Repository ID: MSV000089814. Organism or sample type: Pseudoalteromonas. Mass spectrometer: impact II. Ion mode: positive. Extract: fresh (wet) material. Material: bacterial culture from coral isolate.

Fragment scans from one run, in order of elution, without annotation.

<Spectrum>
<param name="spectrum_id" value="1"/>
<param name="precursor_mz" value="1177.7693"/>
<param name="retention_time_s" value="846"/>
<m_z>1159.7576 1177.7670</m_z>
<intensity>2 100</intensity>
</Spectrum>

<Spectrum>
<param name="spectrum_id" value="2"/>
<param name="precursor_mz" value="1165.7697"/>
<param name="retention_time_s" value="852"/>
<m_z>549.4857 1163.7798 1165.7686</m_z>
<intensity>2 5 100</intensity>
</Spectrum>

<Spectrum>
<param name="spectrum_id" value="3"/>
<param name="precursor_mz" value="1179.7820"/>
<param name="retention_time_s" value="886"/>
<m_z>1177.7677 1179.7825</m_z>
<intensity>3 100</intensity>
</Spectrum>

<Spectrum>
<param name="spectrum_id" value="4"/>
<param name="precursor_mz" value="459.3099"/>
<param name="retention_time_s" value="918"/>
<m_z>151.0744 164.0162 197.0806 198.0848 293.2465</m_z>
<intensity>6 38 100 5 5</intensity>
</Spectrum>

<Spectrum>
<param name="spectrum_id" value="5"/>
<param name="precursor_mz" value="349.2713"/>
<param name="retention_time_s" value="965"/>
<m_z>86.0958 289.2150 349.2713</m_z>
<intensity>4 12 100</intensity>
</Spectrum>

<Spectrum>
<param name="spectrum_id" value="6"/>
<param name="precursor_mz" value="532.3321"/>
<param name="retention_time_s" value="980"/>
<m_z>97.1010 125.0960 182.0495 183.0515 184.0449 194.0493 195.0506 250.1120 251.1138 464.2691 532.3319</m_z>
<intensity>3 5 100 8 3 43 4 23 2 7 53</intensity>
</Spectrum>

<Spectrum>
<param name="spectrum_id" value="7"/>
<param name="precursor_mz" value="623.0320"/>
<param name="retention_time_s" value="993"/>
<m_z>125.9915 269.9357 289.9443 290.9275 291.9386 331.9541 333.9501 351.9589 393.9706 413.9777 415.9713 455.9881 475.9933 477.9905 540.0059 541.0093 558.0154 623.0316</m_z>
<intensity>19 12 17 12 13 27 13 19 52 29 29 36 42 50 82 11 32 100</intensity>
</Spectrum>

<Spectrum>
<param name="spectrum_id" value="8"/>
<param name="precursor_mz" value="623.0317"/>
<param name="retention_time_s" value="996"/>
<m_z>125.9909 269.9367 289.9416 311.9481 329.9588 331.9540 351.9594 353.9521 393.9702 413.9771 415.9715 455.9866 457.9804 475.9924 477.9896 540.0068 558.0158 623.0314</m_z>
<intensity>12 10 15 8 9 30 15 13 40 28 24 27 9 30 45 81 33 100</intensity>
</Spectrum>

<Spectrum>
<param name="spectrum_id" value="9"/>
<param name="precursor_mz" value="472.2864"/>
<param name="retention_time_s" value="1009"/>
<m_z>81.0702 95.0854 146.0592 164.0167 165.0191 216.1378 309.2780 440.2622 472.2889</m_z>
<intensity>5 8 13 100 9 19 6 11 16</intensity>
</Spectrum>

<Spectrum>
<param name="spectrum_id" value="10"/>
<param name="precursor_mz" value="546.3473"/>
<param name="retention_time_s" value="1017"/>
<m_z>97.1015 139.1121 182.0493 183.0513 184.0453 194.0495 195.0516 250.1118 478.2860 546.3462</m_z>
<intensity>2 3 100 7 2 47 3 25 4 37</intensity>
</Spectrum>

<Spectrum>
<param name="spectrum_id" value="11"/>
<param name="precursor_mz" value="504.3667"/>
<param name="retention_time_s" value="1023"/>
<m_z>238.1411 239.1453 289.2137 504.3654</m_z>
<intensity>100 11 2 29</intensity>
</Spectrum>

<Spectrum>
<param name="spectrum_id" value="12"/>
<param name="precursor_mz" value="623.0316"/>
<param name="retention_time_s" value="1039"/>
<m_z>125.9917 269.9379 274.9317 289.9442 290.9266 291.9377 331.9541 351.9583 353.9556 393.9708 413.9777 415.9727 455.9875 475.9930 477.9878 540.0051 558.0183 623.0314</m_z>
<intensity>16 13 11 18 11 12 30 20 12 48 28 24 31 40 46 82 32 100</intensity>
</Spectrum>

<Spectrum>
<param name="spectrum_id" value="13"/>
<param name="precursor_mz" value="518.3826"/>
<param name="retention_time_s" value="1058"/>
<m_z>238.1418 239.1452 293.2088 294.2130 499.2531 518.3834</m_z>
<intensity>100 11 21 5 5 45</intensity>
</Spectrum>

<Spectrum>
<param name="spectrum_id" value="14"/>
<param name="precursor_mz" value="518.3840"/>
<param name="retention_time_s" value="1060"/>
<m_z>238.1415 239.1446 279.1909 293.2090 294.2125 499.2552 518.3829</m_z>
<intensity>100 10 3 20 3 4 45</intensity>
</Spectrum>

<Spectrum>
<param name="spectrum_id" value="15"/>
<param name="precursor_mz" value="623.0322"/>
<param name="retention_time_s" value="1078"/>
<m_z>125.9909 269.9369 289.9433 290.9276 291.9392 331.9532 351.9599 393.9710 413.9763 415.9717 455.9870 457.9834 475.9936 477.9894 540.0056 541.0096 558.0154 623.0314</m_z>
<intensity>9 9 17 11 10 29 20 45 26 20 31 11 34 45 83 9 28 100</intensity>
</Spectrum>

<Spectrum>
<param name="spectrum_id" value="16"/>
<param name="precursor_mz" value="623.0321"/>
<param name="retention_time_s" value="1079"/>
<m_z>125.9916 269.9376 289.9426 290.9275 291.9377 331.9538 351.9599 353.9563 393.9696 413.9763 415.9726 455.9878 475.9934 477.9889 540.0059 541.0082 558.0161 623.0310</m_z>
<intensity>10 12 15 9 9 25 14 9 39 26 17 29 30 42 77 9 31 100</intensity>
</Spectrum>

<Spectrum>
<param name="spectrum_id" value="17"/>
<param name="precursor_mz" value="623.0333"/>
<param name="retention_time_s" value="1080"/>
<m_z>125.9916 269.9370 289.9433 290.9287 331.9541 333.9498 351.9593 373.9658 393.9707 413.9767 415.9724 455.9874 475.9937 477.9891 540.0056 541.0083 558.0159 623.0317</m_z>
<intensity>10 12 16 10 25 9 17 9 43 25 20 30 35 43 85 9 31 100</intensity>
</Spectrum>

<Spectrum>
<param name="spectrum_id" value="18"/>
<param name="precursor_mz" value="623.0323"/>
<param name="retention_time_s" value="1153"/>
<m_z>125.9912 269.9368 289.9439 290.9279 291.9403 331.9539 333.9495 351.9610 353.9570 393.9706 413.9763 415.9738 455.9897 475.9957 477.9886 540.0074 558.0176 623.0317</m_z>
<intensity>12 13 19 11 11 26 12 17 11 45 27 21 26 29 43 81 30 100</intensity>
</Spectrum>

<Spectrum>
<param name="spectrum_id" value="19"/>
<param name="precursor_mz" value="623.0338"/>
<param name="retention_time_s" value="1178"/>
<m_z>125.9915 267.9431 269.9379 289.9441 331.9531 351.9608 373.9663 393.9707 413.9757 415.9711 455.9874 475.9949 477.9895 540.0075 558.0187 623.0322</m_z>
<intensity>14 12 17 22 29 20 14 59 23 23 29 33 46 98 40 100</intensity>
</Spectrum>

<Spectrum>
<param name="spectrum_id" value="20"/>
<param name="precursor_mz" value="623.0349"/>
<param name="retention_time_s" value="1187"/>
<m_z>269.9369 289.9442 290.9275 291.9380 329.9586 331.9536 351.9603 353.9542 393.9709 413.9763 415.9717 455.9875 475.9940 477.9893 540.0067 541.0079 558.0164 623.0302</m_z>
<intensity>15 18 14 12 12 32 23 12 51 29 25 31 34 51 94 15 33 100</intensity>
</Spectrum>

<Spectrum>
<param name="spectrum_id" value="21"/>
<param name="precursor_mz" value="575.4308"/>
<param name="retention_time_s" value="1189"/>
<m_z>321.2040 575.4269</m_z>
<intensity>25 100</intensity>
</Spectrum>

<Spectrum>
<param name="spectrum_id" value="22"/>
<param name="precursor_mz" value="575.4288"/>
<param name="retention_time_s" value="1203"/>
<m_z>307.1873 321.2031 575.4269</m_z>
<intensity>22 5 100</intensity>
</Spectrum>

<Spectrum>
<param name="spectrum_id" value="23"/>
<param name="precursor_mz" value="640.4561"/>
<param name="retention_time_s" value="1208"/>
<m_z>70.0659 115.0866 116.0720 342.2036 343.2066 356.2195 357.2230 640.4544</m_z>
<intensity>4 20 5 7 3 100 23 91</intensity>
</Spectrum>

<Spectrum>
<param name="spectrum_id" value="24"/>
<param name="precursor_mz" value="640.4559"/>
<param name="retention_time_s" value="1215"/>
<m_z>115.0862 342.2036 356.2193 357.2227 358.2261 640.4531</m_z>
<intensity>2 4 100 18 2 48</intensity>
</Spectrum>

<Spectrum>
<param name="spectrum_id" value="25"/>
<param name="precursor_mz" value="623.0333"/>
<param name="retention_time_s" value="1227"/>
<m_z>125.9924 287.9484 289.9431 291.9390 309.9518 329.9582 331.9554 333.9492 351.9612 393.9695 413.9778 415.9742 455.9874 475.9923 477.9892 540.0062 558.0163 623.0322</m_z>
<intensity>16 14 15 14 11 12 27 12 17 54 32 19 28 31 49 83 31 100</intensity>
</Spectrum>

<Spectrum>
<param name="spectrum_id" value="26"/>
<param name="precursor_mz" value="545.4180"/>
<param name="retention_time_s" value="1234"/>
<m_z>291.1947 305.2087 306.2134 545.4172</m_z>
<intensity>5 37 7 100</intensity>
</Spectrum>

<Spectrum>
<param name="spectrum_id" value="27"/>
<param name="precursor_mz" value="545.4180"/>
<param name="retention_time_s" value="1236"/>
<m_z>291.1929 305.2090 306.2119 545.4167</m_z>
<intensity>5 24 3 100</intensity>
</Spectrum>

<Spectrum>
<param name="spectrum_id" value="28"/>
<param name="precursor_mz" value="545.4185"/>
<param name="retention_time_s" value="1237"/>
<m_z>305.2088 306.2117 545.4169</m_z>
<intensity>22 4 100</intensity>
</Spectrum>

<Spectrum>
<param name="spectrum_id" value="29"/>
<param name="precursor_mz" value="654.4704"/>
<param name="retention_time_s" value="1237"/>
<m_z>70.0652 115.0865 116.0706 356.2199 357.2231 358.2260 654.4705</m_z>
<intensity>2 10 2 100 20 2 60</intensity>
</Spectrum>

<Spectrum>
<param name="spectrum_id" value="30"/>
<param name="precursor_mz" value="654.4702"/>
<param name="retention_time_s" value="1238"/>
<m_z>115.0867 356.2197 357.2231 358.2268 654.4699</m_z>
<intensity>7 100 20 2 56</intensity>
</Spectrum>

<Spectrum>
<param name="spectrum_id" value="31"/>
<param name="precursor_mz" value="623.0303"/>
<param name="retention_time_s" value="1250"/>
<m_z>269.9380 289.9455 331.9536 351.9605 393.9708 413.9757 415.9759 455.9892 475.9930 477.9914 540.0066 558.0176 623.0331</m_z>
<intensity>15 24 35 22 44 23 25 24 29 48 82 45 100</intensity>
</Spectrum>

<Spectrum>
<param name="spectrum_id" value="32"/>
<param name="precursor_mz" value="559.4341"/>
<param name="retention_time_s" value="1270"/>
<m_z>291.1935 292.1960 305.2094 559.4329</m_z>
<intensity>28 4 10 100</intensity>
</Spectrum>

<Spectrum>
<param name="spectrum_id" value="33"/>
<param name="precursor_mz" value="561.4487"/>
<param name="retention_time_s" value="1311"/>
<m_z>305.2094 306.2121 319.2259 320.2276 561.4486</m_z>
<intensity>39 5 12 2 100</intensity>
</Spectrum>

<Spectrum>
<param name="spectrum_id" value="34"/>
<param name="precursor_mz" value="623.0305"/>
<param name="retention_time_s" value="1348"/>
<m_z>125.9912 289.9429 331.9546 351.9616 393.9706 413.9761 415.9743 455.9869 475.9935 477.9900 540.0076 558.0173 623.0295</m_z>
<intensity>18 19 32 25 49 26 22 35 28 34 86 27 100</intensity>
</Spectrum>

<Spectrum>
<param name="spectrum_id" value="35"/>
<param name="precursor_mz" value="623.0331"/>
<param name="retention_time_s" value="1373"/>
<m_z>289.9429 331.9552 351.9584 353.9570 393.9701 413.9782 415.9724 455.9856 475.9961 477.9883 540.0073 558.0176 623.0320</m_z>
<intensity>19 26 22 18 39 19 23 25 44 48 90 36 100</intensity>
</Spectrum>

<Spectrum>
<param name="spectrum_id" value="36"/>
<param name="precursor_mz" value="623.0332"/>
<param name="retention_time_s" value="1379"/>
<m_z>125.9917 289.9421 331.9529 393.9706 413.9787 455.9879 475.9937 477.9893 540.0070 558.0149 623.0327</m_z>
<intensity>17 25 27 46 28 29 36 37 71 33 100</intensity>
</Spectrum>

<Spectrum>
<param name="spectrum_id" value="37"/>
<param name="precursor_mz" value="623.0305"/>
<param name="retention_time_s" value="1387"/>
<m_z>289.9447 331.9527 393.9696 413.9770 415.9730 455.9848 475.9920 477.9899 540.0061 558.0168 623.0311</m_z>
<intensity>16 24 39 21 17 19 30 31 61 24 100</intensity>
</Spectrum>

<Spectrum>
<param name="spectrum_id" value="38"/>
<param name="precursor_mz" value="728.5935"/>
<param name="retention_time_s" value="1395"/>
<m_z>81.0694 115.0869 120.9656 196.0970 197.0821 197.1013 685.4361 686.4384 726.5020 728.5965</m_z>
<intensity>3 4 3 100 4 9 22 13 4 9</intensity>
</Spectrum>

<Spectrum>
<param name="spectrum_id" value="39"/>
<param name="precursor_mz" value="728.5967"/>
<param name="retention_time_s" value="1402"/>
<m_z>115.0862 181.0721 196.0962 197.0997 236.1263 685.4340 686.4368 687.4374 728.5959</m_z>
<intensity>2 3 100 10 3 26 14 3 13</intensity>
</Spectrum>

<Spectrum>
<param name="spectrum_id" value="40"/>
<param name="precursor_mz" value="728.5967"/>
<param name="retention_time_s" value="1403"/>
<m_z>81.0702 95.0857 115.0864 181.0754 196.0969 197.0801 197.1005 236.1260 685.4346 686.4393 687.4384 728.5970</m_z>
<intensity>3 3 2 3 100 2 10 3 17 8 3 13</intensity>
</Spectrum>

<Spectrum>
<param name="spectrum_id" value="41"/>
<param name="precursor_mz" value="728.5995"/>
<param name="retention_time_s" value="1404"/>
<m_z>81.0705 168.1023 181.0740 196.0972 197.1007 236.1264 685.4360 686.4387 728.5959</m_z>
<intensity>3 2 2 100 11 3 8 6 11</intensity>
</Spectrum>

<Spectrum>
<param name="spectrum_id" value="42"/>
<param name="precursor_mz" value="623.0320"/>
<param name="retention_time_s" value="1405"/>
<m_z>289.9427 331.9561 351.9591 393.9712 413.9762 415.9703 455.9862 475.9957 477.9900 540.0081 558.0190 623.0336</m_z>
<intensity>22 27 19 43 28 20 32 40 35 100 32 97</intensity>
</Spectrum>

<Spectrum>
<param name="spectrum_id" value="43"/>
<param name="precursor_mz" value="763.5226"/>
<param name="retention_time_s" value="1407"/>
<m_z>101.0708 115.0863 173.0941 197.0811 763.5268</m_z>
<intensity>100 3 4 9 47</intensity>
</Spectrum>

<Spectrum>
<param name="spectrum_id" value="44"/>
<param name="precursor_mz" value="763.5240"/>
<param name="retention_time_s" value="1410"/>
<m_z>101.0711 197.0800 272.1035 763.5266</m_z>
<intensity>33 6 4 100</intensity>
</Spectrum>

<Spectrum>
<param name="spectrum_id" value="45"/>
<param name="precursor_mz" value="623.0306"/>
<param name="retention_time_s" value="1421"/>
<m_z>125.9916 287.9460 289.9423 331.9545 351.9612 353.9571 393.9711 413.9760 415.9729 455.9889 475.9904 477.9886 540.0063 558.0169 623.0322</m_z>
<intensity>14 10 15 15 18 12 30 21 18 20 24 31 73 26 100</intensity>
</Spectrum>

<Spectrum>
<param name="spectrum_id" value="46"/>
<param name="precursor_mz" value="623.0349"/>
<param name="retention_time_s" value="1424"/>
<m_z>289.9453 290.9258 331.9549 351.9603 393.9698 413.9759 415.9705 455.9861 475.9946 477.9883 540.0056 558.0178 623.0313</m_z>
<intensity>14 11 17 20 41 22 18 24 28 30 73 24 100</intensity>
</Spectrum>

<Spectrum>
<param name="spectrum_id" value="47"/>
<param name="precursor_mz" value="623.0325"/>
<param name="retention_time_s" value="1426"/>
<m_z>125.9912 269.9369 289.9422 291.9378 331.9535 351.9608 393.9707 413.9778 415.9745 455.9887 475.9935 477.9888 540.0068 558.0168 623.0306</m_z>
<intensity>14 13 15 12 26 17 47 26 29 34 32 45 86 29 100</intensity>
</Spectrum>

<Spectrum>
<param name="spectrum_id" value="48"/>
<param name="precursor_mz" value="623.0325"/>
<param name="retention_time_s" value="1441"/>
<m_z>125.9925 269.9379 289.9429 290.9264 291.9397 331.9536 351.9604 353.9532 393.9706 413.9771 415.9721 455.9892 475.9938 477.9892 540.0051 541.0071 558.0174 623.0303</m_z>
<intensity>12 13 17 11 8 22 17 9 42 22 22 27 33 45 84 9 25 100</intensity>
</Spectrum>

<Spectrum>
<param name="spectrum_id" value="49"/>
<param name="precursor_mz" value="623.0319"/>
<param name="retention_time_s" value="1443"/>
<m_z>125.9914 269.9373 289.9435 290.9288 309.9509 329.9564 331.9541 351.9599 393.9700 413.9785 415.9731 455.9867 457.9811 475.9942 477.9885 540.0063 558.0149 623.0296</m_z>
<intensity>11 12 19 14 10 11 29 18 33 28 21 23 13 32 40 73 24 100</intensity>
</Spectrum>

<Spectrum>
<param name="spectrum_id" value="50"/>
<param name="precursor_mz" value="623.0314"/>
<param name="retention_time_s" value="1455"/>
<m_z>125.9912 269.9365 289.9424 290.9265 291.9390 329.9571 331.9533 351.9605 393.9709 413.9776 415.9735 455.9870 475.9958 477.9893 540.0063 541.0089 558.0161 623.0312</m_z>
<intensity>13 13 17 10 12 10 26 20 44 28 19 29 26 40 76 12 28 100</intensity>
</Spectrum>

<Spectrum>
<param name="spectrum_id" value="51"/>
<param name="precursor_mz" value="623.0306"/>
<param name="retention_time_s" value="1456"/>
<m_z>125.9911 269.9373 289.9440 290.9279 291.9393 309.9529 331.9547 351.9602 353.9550 393.9708 413.9782 415.9712 455.9874 475.9948 477.9891 540.0068 558.0164 623.0310</m_z>
<intensity>8 11 14 12 10 9 20 18 8 36 24 17 23 30 35 69 28 100</intensity>
</Spectrum>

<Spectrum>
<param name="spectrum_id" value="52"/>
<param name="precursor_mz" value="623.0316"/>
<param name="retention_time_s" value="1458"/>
<m_z>125.9919 269.9366 289.9446 290.9266 329.9565 331.9542 333.9489 351.9607 393.9702 413.9769 415.9729 455.9874 475.9947 477.9896 540.0066 541.0118 558.0151 623.0319</m_z>
<intensity>15 14 17 14 11 24 11 22 42 26 16 24 29 45 78 10 28 100</intensity>
</Spectrum>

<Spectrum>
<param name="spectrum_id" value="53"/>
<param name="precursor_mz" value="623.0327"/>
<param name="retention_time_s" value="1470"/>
<m_z>269.9370 274.9341 287.9470 289.9425 290.9270 291.9380 331.9527 351.9601 353.9563 393.9704 413.9764 415.9743 455.9879 475.9964 477.9884 540.0059 558.0152 623.0311</m_z>
<intensity>10 9 9 12 10 10 30 19 10 41 20 17 26 27 41 70 25 100</intensity>
</Spectrum>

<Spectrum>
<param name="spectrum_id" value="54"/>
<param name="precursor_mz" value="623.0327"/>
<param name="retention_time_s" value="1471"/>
<m_z>125.9914 269.9353 289.9436 290.9280 291.9390 329.9571 331.9532 351.9587 353.9561 393.9707 413.9756 415.9709 455.9866 475.9940 477.9890 540.0063 558.0157 623.0305</m_z>
<intensity>11 15 18 13 13 14 32 18 11 44 24 28 29 35 43 84 35 100</intensity>
</Spectrum>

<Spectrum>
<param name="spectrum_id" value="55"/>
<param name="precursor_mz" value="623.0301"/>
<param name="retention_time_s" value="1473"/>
<m_z>125.9908 269.9367 289.9434 290.9282 291.9388 331.9524 351.9592 353.9561 393.9707 413.9762 415.9726 455.9877 475.9939 477.9903 540.0070 541.0110 558.0160 623.0314</m_z>
<intensity>13 11 15 10 12 24 18 10 33 28 21 29 35 45 82 11 30 100</intensity>
</Spectrum>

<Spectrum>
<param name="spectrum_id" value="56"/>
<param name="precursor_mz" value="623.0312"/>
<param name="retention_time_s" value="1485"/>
<m_z>125.9917 269.9368 289.9431 290.9271 329.9575 331.9528 333.9486 351.9609 353.9544 393.9703 413.9765 415.9730 455.9869 475.9927 477.9895 540.0064 558.0165 623.0311</m_z>
<intensity>12 12 17 9 10 26 10 17 9 34 23 18 24 29 35 69 24 100</intensity>
</Spectrum>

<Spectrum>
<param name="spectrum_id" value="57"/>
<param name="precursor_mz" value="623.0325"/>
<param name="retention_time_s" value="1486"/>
<m_z>269.9364 289.9419 290.9274 311.9481 331.9534 333.9494 351.9597 373.9638 393.9702 413.9759 415.9719 455.9870 457.9846 475.9937 477.9886 540.0057 558.0150 623.0310</m_z>
<intensity>12 13 12 10 28 9 22 10 42 24 21 30 12 30 44 77 28 100</intensity>
</Spectrum>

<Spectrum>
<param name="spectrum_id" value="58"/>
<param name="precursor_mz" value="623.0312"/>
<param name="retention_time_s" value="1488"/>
<m_z>269.9388 274.9343 289.9426 290.9271 331.9544 351.9602 353.9567 393.9707 413.9772 415.9724 455.9874 457.9837 475.9943 477.9911 540.0070 541.0107 558.0159 623.0315</m_z>
<intensity>12 11 19 12 27 21 11 47 30 23 30 12 37 56 87 12 35 100</intensity>
</Spectrum>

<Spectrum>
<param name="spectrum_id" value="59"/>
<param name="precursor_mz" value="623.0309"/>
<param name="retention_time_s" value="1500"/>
<m_z>125.9911 269.9382 289.9432 290.9272 291.9395 329.9595 331.9537 351.9609 353.9559 393.9712 413.9773 415.9725 455.9889 475.9927 477.9901 540.0069 558.0181 623.0318</m_z>
<intensity>11 12 19 10 10 10 26 15 10 43 26 21 29 30 42 83 23 100</intensity>
</Spectrum>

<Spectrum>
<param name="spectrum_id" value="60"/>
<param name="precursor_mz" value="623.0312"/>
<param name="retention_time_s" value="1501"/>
<m_z>125.9913 186.9635 267.9423 269.9366 289.9413 291.9408 331.9541 351.9593 393.9710 413.9768 415.9725 455.9875 457.9821 475.9949 477.9900 540.0067 558.0173 623.0309</m_z>
<intensity>10 8 8 11 12 8 23 21 28 23 15 21 11 24 37 67 31 100</intensity>
</Spectrum>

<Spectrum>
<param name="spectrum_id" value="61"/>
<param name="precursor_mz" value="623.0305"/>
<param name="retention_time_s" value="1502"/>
<m_z>125.9913 269.9381 289.9435 290.9265 291.9383 331.9530 351.9607 353.9564 373.9650 393.9700 413.9765 415.9715 455.9896 475.9937 477.9904 540.0065 558.0157 623.0326</m_z>
<intensity>18 15 21 15 14 35 25 12 13 52 28 23 30 26 49 86 33 100</intensity>
</Spectrum>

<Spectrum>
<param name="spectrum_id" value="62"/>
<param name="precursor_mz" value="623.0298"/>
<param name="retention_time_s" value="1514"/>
<m_z>125.9911 269.9361 289.9430 290.9260 291.9377 331.9543 351.9599 393.9697 413.9783 415.9706 455.9882 457.9836 475.9950 477.9900 540.0066 558.0159 623.0325</m_z>
<intensity>14 11 18 12 12 24 16 36 21 19 32 15 27 41 83 29 100</intensity>
</Spectrum>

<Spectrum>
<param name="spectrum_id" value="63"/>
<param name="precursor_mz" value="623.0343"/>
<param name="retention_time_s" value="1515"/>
<m_z>125.9925 269.9391 289.9442 331.9552 351.9592 393.9713 413.9782 415.9725 455.9882 475.9938 477.9896 540.0068 558.0164 623.0307</m_z>
<intensity>11 14 16 28 22 47 19 19 29 31 42 82 31 100</intensity>
</Spectrum>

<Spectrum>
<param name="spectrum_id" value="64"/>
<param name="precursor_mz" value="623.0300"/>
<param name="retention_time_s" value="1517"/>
<m_z>125.9922 269.9370 289.9437 331.9529 351.9611 393.9702 413.9771 415.9742 455.9874 475.9937 477.9901 540.0065 558.0162 623.0342</m_z>
<intensity>14 14 13 23 19 41 25 22 27 36 48 68 25 100</intensity>
</Spectrum>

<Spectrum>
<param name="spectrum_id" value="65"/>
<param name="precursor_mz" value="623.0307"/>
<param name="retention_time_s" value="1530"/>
<m_z>289.9435 291.9395 331.9550 351.9604 393.9717 413.9765 415.9733 455.9887 475.9942 477.9886 540.0077 558.0211 623.0333</m_z>
<intensity>17 13 29 21 37 27 23 28 39 40 78 24 100</intensity>
</Spectrum>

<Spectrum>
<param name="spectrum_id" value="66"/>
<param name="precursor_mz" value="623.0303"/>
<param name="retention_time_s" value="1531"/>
<m_z>125.9915 269.9380 289.9435 290.9296 311.9478 331.9543 333.9489 351.9600 353.9559 393.9717 413.9767 415.9717 455.9884 475.9945 477.9915 540.0079 558.0157 623.0327</m_z>
<intensity>21 17 26 17 12 34 15 28 15 62 31 26 34 40 47 100 39 94</intensity>
</Spectrum>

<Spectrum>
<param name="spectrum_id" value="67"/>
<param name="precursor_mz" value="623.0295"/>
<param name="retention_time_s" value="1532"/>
<m_z>331.9546 351.9601 393.9706 413.9766 415.9735 455.9878 475.9935 477.9890 540.0054 558.0166 623.0338</m_z>
<intensity>33 29 44 27 21 28 40 55 82 27 100</intensity>
</Spectrum>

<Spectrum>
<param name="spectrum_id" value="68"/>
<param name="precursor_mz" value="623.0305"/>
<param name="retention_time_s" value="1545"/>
<m_z>125.9915 269.9392 289.9422 290.9294 291.9397 331.9516 333.9509 351.9575 353.9588 393.9714 413.9776 415.9697 455.9875 475.9949 477.9912 540.0061 558.0177 623.0303</m_z>
<intensity>22 17 31 16 16 40 16 24 17 52 40 23 32 38 52 100 34 90</intensity>
</Spectrum>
